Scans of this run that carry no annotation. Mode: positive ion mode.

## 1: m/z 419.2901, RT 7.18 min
419.291 100
163.081 13
105.037 7
301.151 5
293.146 4
371.224 2
163.056 2
164.084 2
353.208 1
142.065 1
333.179 1
155.074 1
207.056 1
106.039 1
277.104 1

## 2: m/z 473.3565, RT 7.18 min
473.360 100
133.091 11
89.064 8
221.051 7
177.119 7
239.063 4
371.229 3
471.309 2
149.064 2
251.088 2
85.105 2
295.130 2
450.300 2
102.071 2
207.058 2
333.202 2
427.329 2
450.805 2
251.071 2
217.106 2
121.069 1
124.084 1
193.056 1
353.210 1
233.082 1
375.211 1
222.056 1

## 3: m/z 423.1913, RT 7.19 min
423.191 100
301.150 35
420.293 27
421.296 9
371.221 7
353.210 5
302.157 5
180.996 3
105.037 2
152.998 2

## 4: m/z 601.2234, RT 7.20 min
601.223 100
381.107 23
233.085 19
479.182 7
382.109 5
133.090 3
234.089 2
480.187 2
599.377 2
89.063 2
177.118 2
261.117 2
365.148 2
163.080 1
261.229 1
144.081 1

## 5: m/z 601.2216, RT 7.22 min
601.222 100
381.106 21
233.085 18
479.182 15
382.109 5
480.185 4
133.090 3
234.089 2
599.376 2
89.063 2
365.149 2
163.080 1
421.138 1
261.118 1
149.064 1
261.227 1

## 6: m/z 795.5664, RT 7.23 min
795.567 100
793.551 1
133.090 1
177.117 1
89.063 1
792.621 1

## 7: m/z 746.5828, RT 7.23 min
133.090 100
746.585 63
177.118 57
89.062 45
729.556 26
221.145 15
85.104 10
730.566 10
315.301 9
547.347 9
134.094 9
117.096 9
87.047 8
113.136 8
265.172 8
271.272 7
127.152 7
183.217 6
178.121 6
175.102 5
99.119 5
131.074 4
111.120 4
743.464 4
309.202 4

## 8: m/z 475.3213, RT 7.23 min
475.321 100
473.358 72
472.312 36
472.814 25
89.063 14
133.090 13
177.120 5
359.220 5
303.193 4
450.298 4
277.105 4
207.061 3
233.080 3
144.081 3

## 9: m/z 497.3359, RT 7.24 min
497.335 100
494.327 26
494.827 19
133.089 12
89.062 10
495.324 9
177.117 6
333.198 3
277.103 2
144.081 2
472.815 2
261.120 2
359.219 2
241.226 2
495.829 2
472.311 2
251.091 2
319.144 2
303.193 2
494.264 1
83.086 1
166.093 1
289.173 1

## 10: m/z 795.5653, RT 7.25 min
795.565 100
133.089 1
793.542 1
89.063 1
792.619 1

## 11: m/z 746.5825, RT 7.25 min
133.089 100
746.583 66
177.117 58
89.062 39
729.555 28
730.563 14
221.144 13
315.298 10
85.104 10
113.135 9
117.094 9
127.152 8
265.172 8
131.074 8
99.119 8
134.093 8
547.347 7
227.243 6
175.101 6
271.269 6
178.121 5
183.216 5
309.202 5
87.047 5
125.136 4

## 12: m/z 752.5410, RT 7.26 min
752.542 100
749.523 2

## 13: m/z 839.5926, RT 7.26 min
839.593 100
133.090 2
837.575 1
177.117 1
836.644 1
89.063 1
835.640 1

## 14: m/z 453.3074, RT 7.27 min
453.306 100
450.298 65
450.800 50
133.090 18
89.063 16
451.302 15
251.084 10
277.103 9
207.061 8
177.117 8
428.283 6
296.201 6
241.224 5
428.786 4
205.057 4
233.071 4
85.105 3
73.031 3
218.106 3
124.085 3
161.064 3
450.351 3
275.121 3
155.103 3
433.343 3

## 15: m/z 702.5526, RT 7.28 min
133.089 100
177.117 52
702.552 45
89.062 45
685.524 24
221.144 11
113.135 10
315.296 10
85.104 9
686.532 8
503.319 8
265.171 8
134.093 8
127.151 7
365.145 6
131.073 6
271.270 6
117.094 5
178.123 5
99.120 5
175.100 5
183.215 4
111.119 4

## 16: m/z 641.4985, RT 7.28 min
133.089 100
177.117 44
89.062 44
639.423 26
221.143 13
85.103 13
131.074 6
261.229 6
99.119 6
127.151 5
71.087 5
459.291 4
113.134 4
117.094 4
134.093 4

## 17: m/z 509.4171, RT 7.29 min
507.341 100
133.089 67
89.062 43
177.117 21
85.104 11
327.208 8
340.226 7
283.183 6
87.045 5
221.146 4
340.728 4
71.088 4

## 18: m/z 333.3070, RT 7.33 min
149.063 100
89.061 32
105.035 25
151.099 21
85.104 19
71.089 17
150.065 7
133.090 7
207.059 6
215.025 6
251.084 5

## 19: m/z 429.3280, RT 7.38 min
429.327 100
251.087 2
89.062 1
277.101 1
207.058 1
406.268 1
133.089 1
274.186 1
73.031 1
233.078 1
406.765 1
225.067 1
427.368 1
163.031 1

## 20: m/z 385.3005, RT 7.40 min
385.301 100
251.086 6
277.101 4
207.057 3
362.240 3
233.075 2
321.131 2
303.119 2
189.048 1
362.742 1
183.083 1
293.151 1
89.062 1
139.055 1
145.021 1
225.068 1
271.138 1
181.045 1
365.153 1
227.107 1
163.031 1
205.093 1
249.119 1
218.103 1
278.108 1
73.030 1
252.089 1
208.062 1

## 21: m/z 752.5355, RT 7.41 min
751.533 100
752.537 39

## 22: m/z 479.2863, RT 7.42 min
219.010 100
137.003 44
191.014 19
237.020 10
200.999 9
293.084 9
220.013 9
275.074 7
349.148 7
133.089 7
89.062 6
193.066 4
147.023 4

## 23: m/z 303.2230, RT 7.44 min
89.025 100
145.089 25
71.015 20
99.010 6
90.030 5

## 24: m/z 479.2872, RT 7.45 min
219.010 100
137.003 43
191.014 18
133.089 12
237.022 11
200.999 11
89.062 9
220.013 9
349.147 8
293.084 8
275.074 7
177.116 6
193.066 5
283.180 5
147.024 5

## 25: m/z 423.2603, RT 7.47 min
180.994 100
152.998 39
162.983 31
199.005 16
134.987 9
237.058 5
181.997 5

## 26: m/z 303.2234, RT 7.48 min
89.026 100
71.015 31
145.088 23

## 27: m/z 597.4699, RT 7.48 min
133.089 100
89.062 71
177.116 38
384.255 31
183.215 13
85.104 12
384.756 10
117.093 8
127.151 8
134.092 7
274.043 6
113.135 6
71.088 6
330.106 6
99.120 6
87.046 6
221.143 6
178.118 5
246.011 5
302.073 5
358.138 5
442.233 5
111.119 5
415.265 5
141.167 4
271.269 4

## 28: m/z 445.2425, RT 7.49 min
443.345 100
445.243 30
389.179 15
315.104 11
179.072 10
259.040 9
333.115 7

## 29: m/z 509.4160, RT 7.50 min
296.200 100
133.089 68
89.062 64
296.702 33
177.116 23
85.103 14
507.322 7
327.209 7
297.201 7
441.166 6
71.088 6
180.994 6
183.216 5
283.181 5

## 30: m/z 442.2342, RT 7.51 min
389.179 100
315.105 76
179.072 75
259.040 56
333.115 50
180.994 46
343.172 18
287.108 17
177.033 16
371.166 15
217.978 13
230.158 11
277.051 11
162.984 11
152.998 10
390.183 9
246.011 9
274.042 9
285.047 8
231.045 7
302.076 7
199.005 7
159.023 7
345.190 7
289.124 6
316.109 5
197.082 5
308.953 5

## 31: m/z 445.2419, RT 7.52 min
443.344 100
445.242 10
389.178 5

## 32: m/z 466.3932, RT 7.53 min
133.089 100
89.062 100
180.993 65
252.173 32
85.104 32
177.116 30
71.089 13
283.182 13
199.004 11
162.983 9
152.998 9
239.153 9
161.069 9
237.056 7
134.093 6
183.215 6
90.065 6
431.252 5
107.073 5
149.136 4
111.117 4
293.120 4

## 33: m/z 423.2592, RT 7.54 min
180.993 100
152.998 52
162.982 37
199.004 16
134.987 10
89.062 5

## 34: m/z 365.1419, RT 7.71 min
365.142 100
243.106 8
335.196 7
207.057 6
89.062 4
105.035 4
251.084 4

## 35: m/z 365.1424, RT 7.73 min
365.143 100
85.103 5
243.104 5
151.096 4
89.063 3
215.023 3
95.086 3
335.194 3

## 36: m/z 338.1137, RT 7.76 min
338.115 100
177.009 43
159.001 31
98.979 31
134.997 17
116.988 14
215.024 12

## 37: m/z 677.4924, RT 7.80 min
677.492 100
365.142 28
337.110 15
366.146 5
184.077 3
338.114 2

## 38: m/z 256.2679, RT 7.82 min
256.269 100
88.079 12
102.093 12
130.122 7
116.108 5
74.061 4
83.089 3

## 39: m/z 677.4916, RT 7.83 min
677.492 100
365.142 39
337.112 19
366.146 6
338.116 4
184.077 4

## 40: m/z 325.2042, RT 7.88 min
186.224 100
325.204 34
184.209 12
187.227 11

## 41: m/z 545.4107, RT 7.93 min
545.412 100
337.111 8
117.093 4
505.344 3
389.253 2
447.302 2
175.134 2
331.218 2
543.396 2
233.081 2
371.248 2
313.206 1
543.347 1
115.079 1
338.111 1
255.162 1
390.262 1
429.288 1
163.152 1
448.306 1
135.118 1
234.183 1

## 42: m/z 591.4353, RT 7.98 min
411.369 100
412.372 33
589.438 20
413.375 5

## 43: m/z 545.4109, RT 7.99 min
545.411 100
337.109 4
543.396 1
165.093 1
389.257 1
338.115 1
117.093 1
447.304 1
233.082 1
505.339 1
359.215 1
313.204 1
85.105 1
175.140 1
209.121 1

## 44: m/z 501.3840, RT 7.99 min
501.384 100
411.373 3
331.223 2
499.369 1
387.250 1
412.370 1
121.068 1
313.208 1
289.258 1
261.107 1
369.232 1
315.185 1
388.255 1

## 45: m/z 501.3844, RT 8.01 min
501.384 100
499.375 1
411.368 1
315.185 1
133.088 1
261.116 1
165.094 1
121.066 1
289.261 1

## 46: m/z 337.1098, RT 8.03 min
337.110 100
95.086 11
149.134 5
135.119 5
83.087 5
335.189 4
69.070 4
81.071 4
97.103 4
107.084 3
109.103 3

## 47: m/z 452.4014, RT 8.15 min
449.307 100
417.344 85
133.088 78
450.313 74
89.061 65
389.345 51
161.135 31
418.349 26
305.247 22
95.089 21
239.154 19
249.223 19
435.360 18
121.104 17
437.355 17

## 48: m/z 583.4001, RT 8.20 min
583.402 100
263.001 3
117.092 3
233.179 2
581.393 2
389.262 2
580.394 2
505.343 2
558.018 2
563.383 2
175.135 2
235.004 2
180.992 2
267.160 2
483.372 1
331.216 1
447.302 1
277.075 1
581.349 1
264.000 1
157.119 1
255.164 1
323.079 1
153.095 1
313.205 1
337.110 1
267.057 1
369.194 1

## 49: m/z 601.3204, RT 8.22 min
601.320 100
315.101 40
545.257 18
527.246 16
259.038 16
179.071 14
499.250 11
471.183 10
316.105 5
501.266 5
546.262 5
528.249 4
443.186 4
177.031 3
500.252 3
472.186 2
445.200 2

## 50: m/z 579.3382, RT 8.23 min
262.999 100
180.993 45
235.004 34
244.988 19
319.062 15
199.003 10
264.002 10
237.056 9
219.009 8
162.982 7
449.199 7
152.997 7
216.992 6
393.136 5
375.125 5
281.010 5
291.068 4

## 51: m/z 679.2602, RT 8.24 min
365.141 100
337.110 47
366.143 19
338.114 7
184.076 7
367.149 6

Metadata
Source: Homo sapiens
Mass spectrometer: maXis
Preparation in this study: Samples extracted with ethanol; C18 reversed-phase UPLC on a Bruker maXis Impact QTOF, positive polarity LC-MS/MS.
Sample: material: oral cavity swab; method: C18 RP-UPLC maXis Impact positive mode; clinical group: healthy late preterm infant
